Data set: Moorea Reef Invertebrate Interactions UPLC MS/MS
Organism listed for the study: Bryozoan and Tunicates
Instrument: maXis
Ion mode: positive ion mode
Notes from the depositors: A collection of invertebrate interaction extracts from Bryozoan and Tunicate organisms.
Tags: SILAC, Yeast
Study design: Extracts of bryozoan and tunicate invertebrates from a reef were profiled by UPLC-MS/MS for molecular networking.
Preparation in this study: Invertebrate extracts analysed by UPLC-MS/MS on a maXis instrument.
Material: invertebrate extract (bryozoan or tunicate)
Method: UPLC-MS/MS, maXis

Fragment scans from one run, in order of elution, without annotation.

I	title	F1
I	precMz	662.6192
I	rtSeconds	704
mz|height
122.947|0.63
158.961|0.62
226.954|0.99
235.136|0.72
253.202|0.59
276.264|1.00
362.928|0.56
382.364|0.77
382.418|0.69
409.284|0.74
420.881|0.62
461.191|0.57
566.429|0.65
600.486|0.69
607.380|0.62
610.378|0.85
624.901|0.60
659.530|0.85

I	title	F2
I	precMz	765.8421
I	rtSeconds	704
mz|height
120.965|0.11
158.961|0.11
184.079|0.16
188.083|0.17
207.100|0.12
226.951|1.00
227.960|0.15
294.937|0.17
362.925|0.48
389.329|0.18
422.875|0.12
430.908|0.79
431.912|0.12
498.902|0.19
556.888|0.11
603.554|0.13
634.858|0.12
721.485|0.15

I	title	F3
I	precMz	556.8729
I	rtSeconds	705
mz|height
132.992|0.55
155.966|0.27
158.964|0.55
216.923|0.74
218.093|0.22
218.925|0.24
226.949|1.00
308.915|0.23
311.285|0.23
320.210|0.23
351.191|0.29
382.938|0.23
417.394|0.24
498.455|0.25
510.386|0.25
554.274|0.28
554.374|0.39
555.366|0.27

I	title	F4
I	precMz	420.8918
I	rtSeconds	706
mz|height
90.974|0.41
115.928|0.35
151.147|0.45
161.089|0.29
216.954|0.29
229.153|0.28
265.144|0.29
279.147|0.38
291.167|0.29
303.232|0.31
333.176|0.31
338.333|0.30
353.269|0.34
355.146|0.31
359.255|0.35
401.266|0.35
418.256|0.36
419.278|1.00

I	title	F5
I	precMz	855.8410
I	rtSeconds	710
mz|height
133.103|0.28
149.098|0.30
158.964|0.28
173.136|0.28
184.051|0.26
184.072|0.23
226.951|1.00
298.022|0.23
311.918|0.28
362.927|0.31
379.959|0.23
406.956|0.29
431.919|0.24
447.912|0.40
466.213|0.23
583.858|0.23
584.865|0.26
788.518|0.34

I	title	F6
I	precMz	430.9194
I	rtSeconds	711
mz|height
90.977|0.12
123.969|0.06
131.125|0.05
158.963|1.00
159.108|0.04
159.970|0.06
161.187|0.05
226.949|0.31
284.263|0.05
303.152|0.05
311.296|0.05
312.292|0.05
345.197|0.05
351.947|0.05
375.169|0.05
428.313|0.07
429.227|0.06
429.285|0.05

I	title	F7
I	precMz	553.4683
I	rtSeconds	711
mz|height
139.116|0.49
158.961|1.00
226.952|0.62
263.129|0.55
270.275|0.49
284.287|0.47
286.067|0.48
286.303|0.51
299.265|0.47
313.165|0.55
335.229|0.40
434.252|0.55
434.339|0.58
520.540|0.51
529.298|0.66
550.628|0.87
551.319|0.56
551.351|0.40

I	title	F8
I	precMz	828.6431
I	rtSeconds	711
mz|height
226.949|0.94
299.148|0.47
352.892|0.85
354.893|0.66
362.923|0.50
376.314|0.39
420.884|1.00
430.909|0.67
518.319|0.55
527.492|0.48
530.892|0.42
558.853|0.39
579.383|0.41
627.524|0.40
676.876|0.41
678.965|0.40
810.691|0.50
812.107|0.44

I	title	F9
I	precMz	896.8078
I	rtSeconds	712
mz|height
159.965|0.27
195.193|0.27
226.948|1.00
263.123|0.30
276.964|0.29
283.054|0.32
362.932|0.58
420.883|0.40
424.885|0.35
566.889|0.39
583.464|0.30
588.139|0.27
617.298|0.30
759.444|0.27
760.546|0.29
828.628|0.37
829.703|0.37
894.790|0.30

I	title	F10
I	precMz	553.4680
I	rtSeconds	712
mz|height
157.090|0.55
158.959|0.65
173.020|0.55
216.922|1.00
226.950|0.95
231.205|0.55
283.261|0.61
284.294|0.72
311.292|0.62
328.912|0.59
452.342|0.54
462.321|0.49
499.431|0.51
500.236|0.50
505.682|0.68
551.262|0.57
551.407|0.57
551.636|0.89

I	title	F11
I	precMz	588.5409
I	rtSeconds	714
mz|height
121.059|0.66
132.985|0.71
147.857|0.78
200.949|0.78
226.949|0.82
298.908|0.95
303.169|0.82
309.211|0.69
315.175|0.69
387.199|0.78
415.230|0.98
420.862|0.71
505.311|0.67
532.131|0.75
574.377|0.78
575.302|1.00
583.014|0.69
586.366|0.75

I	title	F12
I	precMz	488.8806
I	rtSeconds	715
mz|height
140.957|0.39
147.004|0.31
162.942|0.33
216.917|0.19
226.949|1.00
230.930|0.31
325.161|0.38
338.921|0.24
349.304|0.30
354.891|0.27
407.866|0.33
425.301|0.35
429.256|0.23
434.896|0.31
452.292|0.13
485.164|0.17
487.290|0.35
487.365|0.64
